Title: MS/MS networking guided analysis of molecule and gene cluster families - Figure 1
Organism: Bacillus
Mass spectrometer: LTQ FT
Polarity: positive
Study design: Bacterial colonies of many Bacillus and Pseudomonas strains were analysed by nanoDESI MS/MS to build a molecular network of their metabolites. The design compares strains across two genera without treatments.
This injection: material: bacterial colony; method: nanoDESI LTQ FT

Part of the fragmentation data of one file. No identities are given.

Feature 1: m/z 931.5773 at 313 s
large, > 30 %: m/z 913.4905 914.3240 912.8308 912.1053 915.6145 921.9355 887.3363 588.2537 759.0931
medium, 5–30 %: m/z 886.1792 909.0994 888.4060 816.4534 589.1543 842.1815 760.1113 920.8199 857.5405 607.0802 916.4042 783.5981 901.1090 746.8615 784.9270 870.2556 877.3628 900.2142 840.2679 799.0751 678.2479 841.1721 848.7297 906.7614 868.4462 892.2909 869.2186

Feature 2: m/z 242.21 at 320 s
large, > 30 %: m/z 225.2141
medium, 5–30 %: m/z 226.2707 223.0895 224.1644 197.2291 129.1232 196.1914

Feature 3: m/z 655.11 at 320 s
large, > 30 %: m/z 636.2603 637.3456 638.2771
medium, 5–30 %: m/z 610.3252 594.1045 645.4630 506.8998 526.3957 597.2011 609.3168 534.2292 539.4545 595.1635 521.3365 563.9974 527.2589 611.3936 525.2390 624.1289 492.3104 619.2018 524.1902 593.1221 554.3556 555.3870 538.4130 582.7622 623.1382 566.2312 549.3109 618.0821 523.2270 581.9083 491.3313 536.4418 541.1962

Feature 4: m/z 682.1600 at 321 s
large, > 30 %: m/z 664.2792 663.4052 534.1345 671.9829 665.2897 662.7349 535.1996 638.4191 608.3677 636.5228 607.1821
medium, 5–30 %: m/z 621.1780 565.4655 620.2451 622.1464 637.4828 639.3408 490.2093 593.1230 591.1537 552.3702 645.4215 475.2750 581.3173 606.0966 536.1994 582.4752 568.3246 519.2500 610.9883 592.0807 623.0958 672.8363 550.2385 567.5071 646.1655

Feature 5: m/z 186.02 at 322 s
large, > 30 %: m/z 168.0432 167.0745
medium, 5–30 %: m/z 169.1388

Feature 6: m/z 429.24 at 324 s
large, > 30 %: m/z 410.2080 411.2552 420.0512 214.1762 339.1067 228.1632 419.1834 186.1352 420.9529 412.1803
medium, 5–30 %: m/z 338.1701 368.1646 384.3036 348.3045 362.3687 340.1766 321.9714 327.1929 422.3340 383.2021 385.2478 329.0229 372.0824 356.0482 288.1912 367.3988 371.1616 406.1240 413.1158 297.2502 401.4408 249.0942 369.1201 393.2791 341.2034 356.9708

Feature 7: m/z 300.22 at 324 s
large, > 30 %: m/z 283.1378 132.0944 282.1980 211.1236 271.1938 291.0292 281.1776
medium, 5–30 %: m/z 291.9077 255.1362 256.0748 227.1290 225.0927 254.1901 210.2153 209.1270 228.1895 212.1264 284.2423 187.1501 264.0550 171.1488 293.1760 262.0679 273.2897 294.2026 272.2473 269.2042 253.1292 186.1571 240.1194 241.1211 169.1062 241.9875 226.2260 243.0168 229.1957

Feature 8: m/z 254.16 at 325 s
large, > 30 %: m/z 195.1152 194.1395 237.1635
medium, 5–30 %: m/z 236.1354 248.0134

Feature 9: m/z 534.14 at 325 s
large, > 30 %: m/z 191.1021 362.1696 515.2696 516.2657
medium, 5–30 %: m/z 192.0435 365.3101 387.1485 489.0239 414.1833 524.5908 413.1293 523.8168 362.9348 473.0809 517.2418 443.1306 402.2173 490.1977 525.4849 474.1012 371.1450 444.0986 386.1515 467.6829 419.1523 416.2885 418.1815 497.3819 498.3279 454.0730 368.2357 437.5009 521.6743 372.1069
small, ≤ 5 %: m/z 388.0834 364.7099

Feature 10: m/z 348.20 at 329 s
large, > 30 %: m/z 330.1956 329.1477 185.2206 338.9006
medium, 5–30 %: m/z 259.2151 331.2010 227.2245 257.1538 258.1459 303.1839 304.2097 230.0923 338.1890 287.1546 311.1200 341.1120 317.2068 339.8707 229.1033 341.8731 156.0121 288.0975 302.1551 249.9839 201.0930 231.2052 275.3352 312.2501 319.0226 207.0454 288.9128 186.1803 214.1711 301.1072 249.0643 248.1441

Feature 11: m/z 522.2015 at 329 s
large, > 30 %: m/z 353.1798 505.2075 506.2224 514.6089 513.9374 180.1912 181.2328 507.2526 377.1695
medium, 5–30 %: m/z 515.4054 434.2256 403.0906 449.0517 480.1762 479.2453 433.0230 442.9563 376.1916 392.1014 487.4119 464.1767 409.9650 395.2261 361.0476 478.2227 396.4193 358.0649 501.4039 411.1977 409.2116 462.2138 466.5202 404.1196 494.1071 465.1016 457.1565

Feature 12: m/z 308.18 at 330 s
large, > 30 %: m/z 290.2274 289.1359 219.2129 217.1375 298.9977 291.1718 301.9901 264.2241
medium, 5–30 %: m/z 263.3091 175.1521 140.1615 298.1607 299.8602 239.0963 216.1675 265.2025 251.0834 301.0707 271.2761 261.0557 262.2248 203.2183 195.1751 247.1231 277.0229 208.1187 279.0967 220.2343 192.1820 188.1984 248.0719 254.2318 156.1742 278.0773 206.9918 221.2267

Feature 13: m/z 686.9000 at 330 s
large, > 30 %: m/z 668.3442 667.3589 669.3404
medium, 5–30 %: m/z 642.3715 676.5804 613.0096 641.4724 515.3712 670.1879 557.2329 540.1246 524.3626 539.3475 623.7513 625.4122 555.3101 649.3347 643.3971 621.3325 570.5085 556.2344 520.0441 640.1598 523.2741 558.3618 353.3949 516.4241 626.2744 606.4084 495.8070 514.2513 538.6171 471.1679 597.1959 572.4373 565.2450

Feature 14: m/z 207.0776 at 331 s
large, > 30 %: m/z 190.0409 191.0934 192.1442 181.1800 200.0116 166.1685
medium, 5–30 %: m/z 125.1477 202.9931 202.1676 151.0093 123.0958 149.0695 200.9359 149.9891 93.0581 162.1436 137.1811 193.1266 70.0926 120.1325 171.9081 180.2085 204.0354
small, ≤ 5 %: m/z 188.0489 146.1738 110.1327

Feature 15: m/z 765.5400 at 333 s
large, > 30 %: m/z 747.3251 746.3663 748.3073 720.3710 721.3644
medium, 5–30 %: m/z 729.3455 728.3668 617.5203 705.2706 734.4749 537.4438 690.3793 650.4141 636.1823 755.8591 647.4363 689.3478 703.1473 722.4873 634.4067 619.3523 600.2856 649.3795 706.3848 735.3607 704.3502 618.3561 637.1984 536.1194 648.3319 603.2640 691.0864 593.4030 666.4840 644.4747 749.4308

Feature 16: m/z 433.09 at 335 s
large, > 30 %: m/z 365.2612 414.2489 415.2411 387.0883 423.0740 207.1455 423.9946 416.1832
medium, 5–30 %: m/z 424.9480 313.1140 343.1764 373.2362 372.3459 286.1760 246.0530 242.2031 301.1707 386.3366 397.3263 342.2756 327.1363 302.1100 267.0720 261.9445 285.2371 226.1210 389.4111 248.0402 317.2861 270.1531 388.7951 402.4823 388.0586 279.3189 367.4059 230.2526

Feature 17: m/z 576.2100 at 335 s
large, > 30 %: m/z 557.2885 558.2172 566.2966
medium, 5–30 %: m/z 559.1591 429.2151 531.3142 517.1819 414.2073 458.4768 515.0075 448.2224 540.3801 539.2823 456.2662 532.1738 463.7431 455.1813 446.2537 529.1435 460.4145 447.0783 361.2537 485.2717 503.4406 413.1660 444.2932 516.1697 510.0407 567.1525 428.2374 491.1370 486.2946 396.2810 233.0622 426.3021 354.2561

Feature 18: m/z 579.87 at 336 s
large, > 30 %: m/z 561.1956 562.2512 535.2715 569.8936
medium, 5–30 %: m/z 519.0299 521.1537 417.1983 563.2817 550.3111 571.7375 536.2556 549.1776 567.0752 534.5370 197.0369 432.3679 451.1663 543.4183 388.1152 449.6707 452.1933 437.3145 490.1951 418.0810 442.4123 459.3111 520.1187 570.7997 414.2253 401.0710 522.2596 411.2971 465.3973 415.9945 548.1257 514.2007

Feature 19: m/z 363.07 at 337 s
large, > 30 %: m/z 281.2507 353.1455 345.1602 272.2705 354.1284 344.1201
medium, 5–30 %: m/z 273.1513 354.8582 246.1889 346.0286 282.2216 245.2187 319.3017 303.1926 230.1413 210.0795 302.1211 275.2033 318.3114 249.0070 263.2567 333.0430 317.2592 301.3617 231.1628 306.2319 332.0554 320.3110 304.1641 129.1494 226.2173 330.9420 264.1451 274.1678 334.0154 156.1254

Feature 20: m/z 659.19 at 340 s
large, > 30 %: m/z 641.3766 640.2953 642.3870
medium, 5–30 %: m/z 568.8820 615.3806 614.2321 613.2188 598.1441 511.2997 599.1715 584.3721 512.3589 623.3813 453.1156 262.0899 538.1783 622.1539 578.4018 430.2064 585.4674 530.2860 545.4235 527.3927 544.4235 628.4246 559.3837 543.7056 636.8762 649.6599 648.8888 497.3701 436.2169 451.1881 539.2036 496.2918 479.2899

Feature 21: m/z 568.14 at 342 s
large, > 30 %: m/z 550.1655 551.1641 549.1267
medium, 5–30 %: m/z 407.1894 509.1559 421.2106 524.3691 420.1951 558.7931 479.3587 508.2336 447.2701 400.0942 226.1293 507.3367 522.2954 523.3058 399.4476 557.8991 448.1972 537.1200 519.3580 552.1042 397.2983 506.6634 493.2813 417.3626 456.1350 478.0739 415.1372 525.2830 452.3744 531.5409 347.0734 457.1895 449.2677

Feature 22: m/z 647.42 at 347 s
large, > 30 %: m/z 629.2659 628.2473 630.2155 602.1340
medium, 5–30 %: m/z 574.1857 527.2961 573.0461 456.1930 603.2731 499.1843 636.4778 588.1733 604.1387 589.3359 637.3500 616.3838 500.2121 610.1499 517.6515 536.0474 515.3936 485.0883 586.0966 516.4493 526.3665 585.1427 542.4163 587.2196 570.5999 617.4128 558.1344 572.0580 531.2972 557.1509 528.2078 532.4421

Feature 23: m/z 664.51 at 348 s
large, > 30 %: m/z 645.1994 646.1956 647.1696 619.2421 548.3604 543.1721 620.3721
medium, 5–30 %: m/z 527.1803 604.1382 605.0980 621.2809 627.4507 550.6366 516.0326 603.1387 535.2695 510.3837 648.1979 531.3597 574.0859 629.1166 591.2405 575.1149 552.0244 587.2907 542.0142 472.0721 517.2034 552.9276 589.2629 536.2816 565.3336 590.2480 533.2214 437.3957 654.3926

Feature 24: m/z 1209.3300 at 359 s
large, > 30 %: m/z 1190.2189 1178.2776 1139.5826 1134.2184 1120.7913 1058.9302 1087.4795 1135.5023
medium, 5–30 %: m/z 1170.9429 1086.1837 1191.5410 1046.1118 1162.0203 1053.2668 974.0732 1163.4210 854.7125 1083.0593 813.9122 1063.1694 705.3302 1018.2072 1078.8303 1177.2115 1134.8710 1055.4542 1157.7495 1172.6306 1179.9987 942.4365 1103.2300 939.4727 693.1160 1018.9369 1089.7819 1186.5880

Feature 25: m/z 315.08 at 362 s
large, > 30 %: m/z 296.1550 298.3252 297.1783 246.1014
medium, 5–30 %: m/z 306.6801 223.9286 270.2664 226.1315 309.1621 279.1607 227.2090 255.1912 136.1665 277.9559 271.1477 225.0939 230.1625 140.1553 197.0482 147.0760 268.1985 284.1917 199.1689 200.1521 233.0273 272.1835 264.1580 265.0244 244.0915 241.7948 152.0977 286.0992 134.0579 228.2374
small, ≤ 5 %: m/z 201.0850 251.3137

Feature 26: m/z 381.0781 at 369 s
large, > 30 %: m/z 202.1475 372.0751 371.1573 363.2288 362.3944
medium, 5–30 %: m/z 372.9551 291.2245 290.3004 344.2991 323.1812 364.2384 297.2636 319.8819 261.0114 316.0366 337.9695 336.8466 129.1287 292.3261 229.0835 262.1512 249.0333 234.2611
small, ≤ 5 %: m/z 248.1288 219.1723 335.7433 296.2850 320.9645 298.9936 264.2407 266.1182 358.1782 321.8812 348.9701

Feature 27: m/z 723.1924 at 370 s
large, > 30 %: m/z 705.3521 381.1051 704.2816 706.2502 679.3420 603.2001 576.2168
medium, 5–30 %: m/z 594.3918 595.5959 678.3358 380.1684 575.3101 662.2773 590.1430 577.1383 604.2468 648.2047 663.1569 677.2403 633.2544 687.4170 554.3372 561.2827 552.2306 557.1042 609.3591 632.0558 680.3873 650.1108 379.4608 602.2675 543.2345 542.3494 605.3102 592.2569 649.0331

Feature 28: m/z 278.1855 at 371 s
large, > 30 %: m/z 259.1353 260.1619
medium, 5–30 %: m/z 231.1289 235.2517 232.1548 249.0173 187.1926 261.2747 233.2589 217.1444 247.8622 212.7978 234.2312 196.2116
small, ≤ 5 %: m/z 203.1530 118.0855 188.0929 262.1856 215.2635 186.1092

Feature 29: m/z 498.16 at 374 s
large, > 30 %: m/z 479.3020 480.2260 488.0896 378.3008 377.1490 489.5696 437.2884 488.8145
medium, 5–30 %: m/z 438.1897 407.2370 481.2697 369.2411 385.4222 453.3854 351.2116 408.2354 335.1576 366.1190 399.4342 365.1990 452.0027 370.2419 425.0615 383.1122 414.2775 451.0483 350.3240 336.2043 468.2594 415.4554 454.3352 384.2442 381.1853 440.1046 461.2427 439.1821

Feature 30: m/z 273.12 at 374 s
large, > 30 %: m/z 156.0354 228.2725
medium, 5–30 %: m/z 227.2490 264.2331 255.1421 213.1698 229.1913 254.1757
small, ≤ 5 %: m/z 256.0867

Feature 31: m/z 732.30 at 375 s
large, > 30 %: m/z 714.3986 713.3792 715.4534 671.2458
medium, 5–30 %: m/z 688.3407 584.1469 389.0908 687.1959 569.2815 696.3522 613.2279 585.1412 612.2099 586.2408 672.2250 599.3990 617.4658 570.2535 552.2091 509.3053 658.2761 603.3558 722.8093 390.1602 616.4044 611.2029 642.1111 670.4891 568.6290 716.5100 567.2461 560.6498 602.3701 695.3300 571.4750 551.2286

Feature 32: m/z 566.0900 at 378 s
large, > 30 %: m/z 548.2168 547.1691 549.2103 446.1945 556.1729 494.2613 445.3952 523.1934 506.1823 521.2109
medium, 5–30 %: m/z 419.2221 436.3572 557.1580 505.1093 507.0959 447.0750 438.1857 475.2902 536.2555 522.3435 538.5586 491.6626 535.3215 493.3354 537.2855 405.1404 399.1062 451.2973 404.1744 476.6648 501.3754 520.2360 550.1217 223.1885 434.3025 452.2563

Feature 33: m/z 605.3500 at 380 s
large, > 30 %: m/z 593.9226 434.4513 587.2861 586.2915
medium, 5–30 %: m/z 588.2165 596.1886 353.3059 595.1975 410.3499 585.4917 562.8613 589.9694 533.9315 545.2100 457.2112 557.2035 459.3539 411.1192 589.1846 262.0728 337.1828 551.2083 458.3140 515.3778 263.1420 503.0388 491.3049 541.4924 591.1616 473.1860 519.8094 568.3197 489.3683 524.2888 490.3535 597.1725

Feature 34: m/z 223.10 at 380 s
large, > 30 %: m/z 177.0866 178.2021 205.0971
medium, 5–30 %: m/z 204.1600 206.0315 207.0746 218.1271 216.2283 217.0868 199.8749 214.7640 203.0602 166.1219 163.0885 129.0795 145.1300 200.9718 179.2143 201.7863 194.9725 193.2234
small, ≤ 5 %: m/z 147.1526 194.1826 95.0633

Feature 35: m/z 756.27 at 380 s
large, > 30 %: m/z 738.3842 737.3469 739.3888 413.3538 609.1616
medium, 5–30 %: m/z 711.4286 414.2139 712.3833 635.2142 608.1954 713.3824 627.4119 584.2955 640.4713 636.1473 746.2214 720.3851 641.4053 696.3511 740.4630 412.1146 592.0227 610.3578 575.2614 624.1857 593.4016 570.3767 667.4302 692.5654 576.2349 528.4474 642.4604 695.3633 653.9069 527.3756 726.6041

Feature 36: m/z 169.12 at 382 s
large, > 30 %: m/z 151.1421 152.1785 120.1068 122.1311
medium, 5–30 %: m/z 147.9145 133.0830 124.1276 95.0789
small, ≤ 5 %: m/z 159.0260

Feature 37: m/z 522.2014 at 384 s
large, > 30 %: m/z 504.2818 180.1671 512.0798 503.2400 513.1589
medium, 5–30 %: m/z 514.0402 505.2836 448.9785 437.2974 486.3118 485.3115 478.9545 162.1713 401.1063 463.7640 457.2371 477.7224 350.1528 462.2937 432.2014 408.4008 456.2291 359.3094 376.1615 491.8990 433.2382 448.0491 461.2712 374.4524 392.1537 501.1792 468.4075 506.1615 507.0519 400.0575 431.0928

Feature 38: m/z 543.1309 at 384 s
large, > 30 %: m/z 525.3359 534.1061 524.3686 533.1199 373.2483
medium, 5–30 %: m/z 526.3268 423.2115 428.2693 381.2860 523.3975 470.4003 363.2358 429.2623 200.2208 454.2545 497.5281 483.3836 412.2587 534.9375 485.6903 499.3368 527.3197 506.3108 452.2658 453.2561 521.2834 396.3201 460.9749 378.3093 484.3472 395.3110 397.3690 413.3204 500.2119 409.2499 512.2866

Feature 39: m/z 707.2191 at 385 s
large, > 30 %: m/z 533.5370 687.3336 686.4673 362.1486 685.7390 688.4563 557.3586
medium, 5–30 %: m/z 543.3121 645.2742 588.3712 558.3350 674.2726 695.6949 630.3281 584.4661 363.2502 696.7261 632.2115 668.3580 570.6508 532.6154 644.3907 694.3738 534.4360 689.5757 669.3214 585.3732 657.6193 571.6052 589.4344 622.5898 574.2656 662.3535 573.4023 575.3326 591.3619

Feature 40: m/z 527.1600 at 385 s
large, > 30 %: m/z 365.1934 347.1713 467.1821 509.2506
medium, 5–30 %: m/z 510.2350 468.3206 366.2163 407.2244 348.2550 305.1918 355.2654 508.3647 517.0984 437.2644
small, ≤ 5 %: m/z 518.0701
